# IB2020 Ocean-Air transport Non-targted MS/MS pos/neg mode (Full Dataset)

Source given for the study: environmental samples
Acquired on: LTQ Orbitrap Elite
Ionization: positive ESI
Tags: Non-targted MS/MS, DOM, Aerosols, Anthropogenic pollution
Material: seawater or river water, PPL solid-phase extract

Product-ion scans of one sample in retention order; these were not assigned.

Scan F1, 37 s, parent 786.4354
(80.9472) 305
(82.9444) 160
(96.9208) 74
(138.9049) 85
(196.8640) 198
(198.8610) 266
(200.8587) 196
(254.8211) 243
(256.8192) 957
(258.8163) 999
(260.8134) 261
(282.8329) 53
(314.7783) 235
(316.7743) 429
(318.7717) 192
(372.7341) 135
(374.7328) 364
(376.7272) 263
(432.6882) 146
(434.6815) 147
(436.6798) 76
(645.1246) 47

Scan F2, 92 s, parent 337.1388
(247.1081) 10
(263.1028) 10
(273.0868) 13
(273.1209) 18
(274.1069) 9
(275.1013) 11
(275.1411) 10
(277.1180) 14
(291.0980) 45
(291.1307) 35
(292.0820) 10
(293.1147) 11
(293.1504) 13
(301.0808) 9
(301.1181) 36
(302.1046) 11
(305.1124) 14
(309.1108) 13
(319.0919) 68
(319.1284) 205
(320.1103) 20
(337.1398) 999

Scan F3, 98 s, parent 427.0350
(203.0780) 20
(212.0540) 25
(213.0863) 29
(216.0858) 15
(239.1014) 19
(241.1168) 34
(243.0967) 15
(244.0804) 42
(253.1172) 23
(257.0750) 27
(269.1118) 707
(271.1274) 283
(283.1270) 27
(285.1062) 52
(299.1222) 109
(300.1301) 57
(412.0110) 18
(427.0339) 999

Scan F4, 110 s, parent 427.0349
(203.0780) 16
(209.0913) 15
(212.0540) 25
(213.0861) 30
(216.0851) 14
(237.0860) 18
(239.1014) 18
(241.1170) 39
(244.0803) 41
(253.1169) 22
(257.0755) 24
(269.1118) 682
(271.1273) 269
(283.1273) 25
(285.1064) 55
(299.1221) 112
(300.1300) 51
(412.0105) 14
(427.0338) 999

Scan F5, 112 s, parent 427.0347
(203.0779) 19
(212.0548) 27
(213.0860) 30
(237.0861) 15
(239.1018) 18
(241.1174) 31
(244.0806) 38
(253.1166) 21
(257.0762) 25
(269.1122) 692
(271.1277) 271
(283.1280) 29
(285.1067) 54
(299.1226) 109
(300.1303) 53
(412.0103) 19
(427.0343) 999

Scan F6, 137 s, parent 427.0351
(203.0780) 20
(212.0544) 31
(213.0857) 28
(237.0861) 18
(239.1015) 20
(241.1167) 33
(244.0802) 36
(251.1013) 14
(253.1168) 23
(257.0755) 34
(269.1116) 675
(271.1272) 275
(283.1275) 29
(285.1068) 56
(299.1219) 116
(300.1297) 53
(332.1187) 15
(409.1140) 19
(427.0336) 999

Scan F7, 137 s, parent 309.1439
(223.1067) 91
(246.1111) 15
(247.1082) 12
(247.1431) 26
(248.0910) 12
(248.1262) 12
(249.1238) 12
(263.1024) 36
(263.1393) 31
(264.1201) 11
(265.1183) 13
(265.1531) 21
(273.0880) 11
(273.1231) 45
(277.1168) 25
(281.1156) 13
(291.0981) 79
(291.1335) 216
(291.1691) 11
(292.1176) 28
(292.1545) 11
(309.1446) 999

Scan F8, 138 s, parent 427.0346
(203.0781) 20
(209.0909) 15
(212.0543) 31
(213.0856) 22
(237.0864) 19
(239.1012) 21
(241.1174) 33
(244.0805) 44
(253.1169) 22
(257.0758) 33
(269.1119) 670
(270.1150) 26
(271.1275) 276
(272.1331) 15
(283.1274) 28
(285.1068) 57
(299.1222) 121
(300.1296) 55
(412.0115) 17
(427.0339) 999

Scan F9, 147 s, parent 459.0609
(72.0564) 132
(198.9604) 999
(199.9636) 31
(201.0858) 376
(202.0898) 24
(213.0858) 42
(229.0807) 58
(231.0964) 81
(260.0990) 421
(261.1065) 913
(262.1100) 75
(269.1117) 33
(275.1222) 40
(331.1482) 85
(387.0028) 38
(427.0338) 74
(459.0585) 62

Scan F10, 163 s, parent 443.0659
(72.0563) 68
(185.0910) 336
(186.0949) 27
(198.9603) 574
(230.0882) 21
(244.1041) 339
(245.1117) 999
(246.1151) 85
(259.1273) 42
(315.1533) 85
(443.0640) 93

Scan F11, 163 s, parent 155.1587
(91.0535) 159
(92.0598) 259
(93.0660) 16
(121.0973) 714
(155.1581) 999

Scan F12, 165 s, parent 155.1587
(91.0535) 160
(92.0597) 273
(121.0972) 729
(155.1581) 999

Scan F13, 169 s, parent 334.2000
(236.1636) 12
(246.1117) 5
(274.1779) 5
(288.0864) 7
(288.1225) 18
(289.1162) 6
(298.1069) 6
(298.1424) 5
(306.1317) 9
(316.0801) 6
(316.1135) 55
(316.1551) 15
(316.1891) 7
(317.1105) 9
(334.1985) 999

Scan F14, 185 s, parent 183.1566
(165.1456) 999
(183.1564) 82

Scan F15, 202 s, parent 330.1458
(182.1165) 15
(312.1338) 58
(330.1434) 999

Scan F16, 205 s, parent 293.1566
(105.0330) 37
(153.1097) 19
(171.1201) 893
(172.1235) 64
(275.1461) 52
(293.1564) 999

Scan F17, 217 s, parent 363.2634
(300.1240) 5
(318.1347) 9
(345.1411) 6
(346.1282) 22
(346.1649) 10
(363.2626) 999

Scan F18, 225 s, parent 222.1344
(194.1170) 5
(204.0996) 7
(204.1367) 8
(207.1104) 6
(222.1331) 999

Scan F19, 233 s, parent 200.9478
(153.0690) 6
(172.9523) 36
(173.0954) 7
(176.0611) 31
(177.0691) 240
(189.0703) 12
(195.0798) 58
(200.9473) 999

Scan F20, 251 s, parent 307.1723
(185.1356) 999
(186.1389) 79
(307.1719) 714

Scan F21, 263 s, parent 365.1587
(205.0970) 117
(220.1189) 83
(241.1215) 64
(245.1154) 69
(255.1370) 68
(259.0942) 59
(259.1304) 90
(273.1101) 67
(273.1469) 90
(283.1303) 112
(287.1265) 69
(291.1183) 58
(301.1409) 180
(305.1364) 78
(311.1246) 62
(319.1155) 89
(319.1525) 162
(329.1362) 152
(347.0239) 113
(347.1089) 88
(347.1481) 232
(365.1537) 999

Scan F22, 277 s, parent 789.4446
(789.4409) 999
(789.5642) 36

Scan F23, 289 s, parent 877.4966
(531.3148) 7
(877.4922) 999

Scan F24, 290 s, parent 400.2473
(200.1428) 7
(214.1579) 22
(215.1657) 139
(216.1691) 21
(247.1561) 8
(270.2203) 21
(271.2230) 5
(400.2460) 999

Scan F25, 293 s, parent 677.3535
(80.0479) 11
(84.1025) 12
(110.0945) 10
(176.1059) 127
(177.1097) 77
(213.9328) 12
(219.8499) 11
(259.0278) 10
(367.1855) 11
(602.3400) 29
(603.3514) 215
(643.4795) 12
(677.3519) 999

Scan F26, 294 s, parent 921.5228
(921.5186) 999

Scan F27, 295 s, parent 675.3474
(60.9746) 14
(83.8995) 16
(111.1093) 14
(121.0647) 14
(125.8729) 14
(173.1093) 19
(176.1059) 215
(177.1129) 23
(184.0704) 24
(206.1159) 24
(234.1110) 28
(344.7223) 17
(376.8092) 14
(500.6775) 15
(577.3738) 29
(601.3452) 331
(609.4902) 17
(639.2662) 14
(640.4433) 15
(653.2047) 14
(675.3441) 999

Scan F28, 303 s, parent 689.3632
(141.0531) 7
(184.0727) 17
(190.1216) 270
(191.1254) 30
(220.1320) 109
(221.1349) 16
(230.1157) 7
(248.1267) 218
(249.1307) 22
(307.1627) 22
(533.2762) 12
(615.3602) 179
(616.3634) 78
(689.3605) 999

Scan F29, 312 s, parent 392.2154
(354.2409) 29
(355.2444) 12
(392.2148) 999

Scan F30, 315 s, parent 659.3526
(176.1061) 240
(177.1102) 33
(206.1163) 35
(234.1112) 41
(585.3501) 207
(586.3533) 97
(587.3560) 13
(659.3501) 999

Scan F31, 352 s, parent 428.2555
(252.1584) 12
(288.1350) 11
(392.2778) 58
(393.2812) 16
(428.2541) 999

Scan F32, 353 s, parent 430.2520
(252.1584) 11
(290.1321) 12
(392.2780) 48
(393.2813) 27
(394.2842) 5
(430.2518) 999

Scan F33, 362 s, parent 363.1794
(175.1103) 30
(177.0903) 30
(187.1101) 30
(203.1047) 36
(217.1210) 34
(229.1206) 32
(253.1568) 29
(257.1527) 43
(271.1680) 80
(281.1515) 52
(285.1484) 52
(299.1263) 30
(299.1618) 123
(301.1767) 30
(303.1573) 64
(317.1376) 47
(317.1718) 130
(319.1501) 32
(327.1565) 87
(345.1301) 69
(345.1666) 207
(363.1753) 999

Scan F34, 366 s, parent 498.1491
(218.1895) 42
(229.1816) 101
(242.1896) 23
(270.2207) 46
(271.2284) 999
(272.2322) 217
(303.2181) 106
(304.2214) 21
(328.1901) 23
(329.1971) 81
(342.2051) 32
(371.2440) 64
(498.1472) 35

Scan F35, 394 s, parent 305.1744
(109.0639) 54
(135.0797) 59
(151.0743) 89
(159.1159) 57
(203.1053) 51
(205.1213) 53
(217.1210) 68
(227.1418) 71
(229.1212) 59
(231.0997) 68
(231.1362) 69
(241.1216) 52
(241.1572) 99
(245.1152) 107
(245.1519) 185
(247.1317) 82
(259.1296) 111
(259.1676) 215
(269.1524) 106
(287.1262) 124
(287.1628) 405
(305.1782) 999

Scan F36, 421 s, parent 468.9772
(169.0123) 55
(174.0667) 116
(175.0744) 48
(176.0778) 5
(186.0150) 17
(300.9707) 11
(324.0608) 7
(326.9496) 12
(342.0712) 12
(468.9754) 999

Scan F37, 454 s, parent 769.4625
(104.9940) 24
(167.9305) 20
(174.8682) 21
(253.2199) 22
(266.3351) 21
(273.2607) 25
(306.7790) 20
(335.6847) 21
(351.2482) 23
(411.3948) 20
(656.4062) 25
(674.4005) 48
(691.4172) 62
(692.4301) 129
(709.4369) 201
(710.4401) 299
(711.4377) 68
(722.4105) 23
(751.4302) 66
(752.4519) 91
(753.4441) 23
(769.4598) 999

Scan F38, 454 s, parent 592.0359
(96.0802) 47
(98.0953) 21
(110.0956) 25
(184.0733) 44
(204.1375) 30
(222.1476) 28
(240.1140) 44
(258.1240) 242
(260.1203) 44
(336.1696) 25
(354.1375) 70
(356.1314) 26
(372.1471) 999
(374.1442) 407
(411.9797) 53
(429.9906) 38
(452.0741) 38
(454.0710) 74
(464.3304) 26
(556.0497) 28
(574.0223) 64
(592.0335) 414

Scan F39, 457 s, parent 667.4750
(209.0780) 21
(463.3731) 32
(464.3769) 34
(465.3769) 6
(553.4034) 10
(554.4052) 12
(649.4608) 40
(650.4634) 55
(651.4659) 16
(667.4717) 999

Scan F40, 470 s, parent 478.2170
(112.1113) 999
(238.2153) 81
(332.2926) 46
(350.3033) 490
(478.2128) 114

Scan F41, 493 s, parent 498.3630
(86.0958) 21
(89.0592) 41
(104.1061) 22
(133.0853) 22
(171.1370) 616
(172.1404) 343
(184.0724) 999

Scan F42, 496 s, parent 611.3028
(55.9430) 14
(133.0119) 15
(161.0959) 15
(184.0724) 203
(185.0752) 44
(187.1101) 15
(197.0777) 83
(211.0927) 182
(213.1110) 29
(216.7678) 21
(227.1267) 65
(289.0369) 14
(409.1788) 34
(423.1966) 482
(423.2466) 17
(437.2113) 249
(445.1634) 16
(446.4914) 17
(451.2240) 47
(510.5302) 17
(529.2957) 81
(611.2990) 999

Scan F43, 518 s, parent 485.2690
(139.0147) 201
(177.0298) 22
(201.0334) 32
(211.2050) 21
(213.0511) 72
(285.2410) 999
(405.2382) 46

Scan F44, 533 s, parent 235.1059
(111.0531) 174
(151.0384) 477
(152.0417) 21
(235.1053) 999

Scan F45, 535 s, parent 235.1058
(111.0530) 168
(151.0383) 451
(152.0415) 14
(235.1051) 999

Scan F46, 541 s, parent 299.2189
(298.3453) 502
(299.0795) 13
(299.2179) 379
(299.3483) 999

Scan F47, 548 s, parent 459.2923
(89.0595) 37
(95.0853) 46
(107.0855) 32
(109.0646) 33
(109.1008) 58
(121.1010) 48
(123.1161) 35
(133.0860) 34
(133.1006) 35
(135.1167) 35
(137.0958) 45
(147.1162) 32
(161.1321) 33
(175.1113) 33
(187.1118) 31
(205.1224) 31
(213.1640) 33
(231.1358) 30
(255.1739) 30
(331.1857) 60
(332.1990) 30
(459.2870) 999

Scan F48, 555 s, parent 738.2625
(104.1065) 31
(132.1012) 83
(184.0727) 20
(190.1064) 29
(192.1217) 34
(248.1481) 23
(269.1116) 48
(320.1691) 35
(360.1981) 21
(400.2305) 70
(440.2614) 54
(480.2934) 37
(574.3707) 999
(574.4824) 27
(575.3740) 497
(576.3862) 277
(577.3896) 126
(610.3486) 40
(611.3491) 21
(738.2565) 40

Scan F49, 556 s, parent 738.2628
(59.0725) 24
(132.1013) 53
(190.1065) 44
(192.1224) 23
(264.1428) 20
(320.1687) 37
(360.1995) 30
(400.2309) 69
(401.2344) 35
(440.2618) 45
(574.3708) 973
(575.3740) 999
(576.3864) 250
(577.3896) 239
(610.3489) 31
(611.3523) 43
(738.2617) 32

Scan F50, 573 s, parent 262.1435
(261.0686) 112
(262.0727) 114
(262.1427) 999
(262.2176) 25

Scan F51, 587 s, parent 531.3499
(531.3481) 999

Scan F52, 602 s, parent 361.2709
(69.0686) 15
(83.0846) 21
(97.0998) 16
(111.0787) 15
(122.9773) 16
(133.0995) 31
(137.0950) 21
(147.1158) 15
(149.0947) 16
(159.1151) 21
(163.0751) 19
(165.1260) 25
(173.0943) 22
(185.0931) 20
(187.9462) 15
(234.1238) 23
(301.2477) 14
(329.2079) 30
(343.2226) 37
(343.2601) 36
(343.2947) 14
(361.2740) 999

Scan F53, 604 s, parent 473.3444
(455.2735) 5
(473.3410) 999

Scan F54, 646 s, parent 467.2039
(71.0845) 22
(95.0841) 21
(109.1004) 38
(198.9638) 343
(224.9423) 25
(242.9533) 284
(311.0884) 499
(355.0780) 895
(449.3002) 18
(467.2023) 999

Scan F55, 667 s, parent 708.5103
(63.0769) 36
(97.0643) 42
(141.1062) 38
(152.8361) 35
(170.8555) 38
(191.8428) 35
(227.1996) 79
(236.1485) 67
(260.1868) 41
(434.3077) 35
(439.2003) 46
(446.3429) 142
(469.5672) 37
(470.3411) 47
(472.3606) 105
(495.2639) 835
(498.3735) 124
(519.2867) 46
(519.3643) 51
(529.2139) 45
(551.3261) 999
(607.3871) 331

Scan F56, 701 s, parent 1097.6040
(58.9317) 28
(76.9885) 51
(149.1869) 34
(163.1558) 28
(207.0041) 26
(240.8909) 35
(305.0507) 32
(316.2950) 33
(355.1470) 34
(469.2293) 34
(559.2917) 566
(560.2944) 999
(561.2981) 519
(564.6663) 31
(606.9969) 28
(659.3120) 30
(725.9703) 32
(1048.6709) 33

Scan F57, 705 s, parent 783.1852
(50.9283) 68
(61.9859) 58
(78.0204) 69
(134.8365) 79
(143.1526) 65
(258.9679) 67
(481.3822) 64
(555.2121) 235
(557.3704) 178
(600.7189) 72
(602.9627) 73
(783.1806) 999

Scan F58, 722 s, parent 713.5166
(52.9010) 52
(65.0372) 50
(69.8900) 66
(77.9784) 53
(163.9959) 62
(164.9255) 58
(182.8355) 120
(221.0375) 69
(232.8859) 64
(354.0818) 100
(360.4316) 61
(442.2062) 61
(479.2762) 405
(533.0042) 68
(655.4792) 250
(686.8525) 68
(713.5151) 999

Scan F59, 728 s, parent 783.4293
(270.9845) 115
(273.1787) 96
(288.9942) 21
(329.0257) 42
(555.2177) 999
(555.3252) 29
(556.2208) 238
(783.4252) 465

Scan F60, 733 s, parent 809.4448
(61.0503) 24
(79.0940) 20
(270.9839) 162
(273.1771) 66
(288.9954) 35
(299.1936) 88
(329.0278) 91
(555.2179) 999
(581.2338) 491
(684.1873) 22
(735.1512) 23
(809.4406) 722
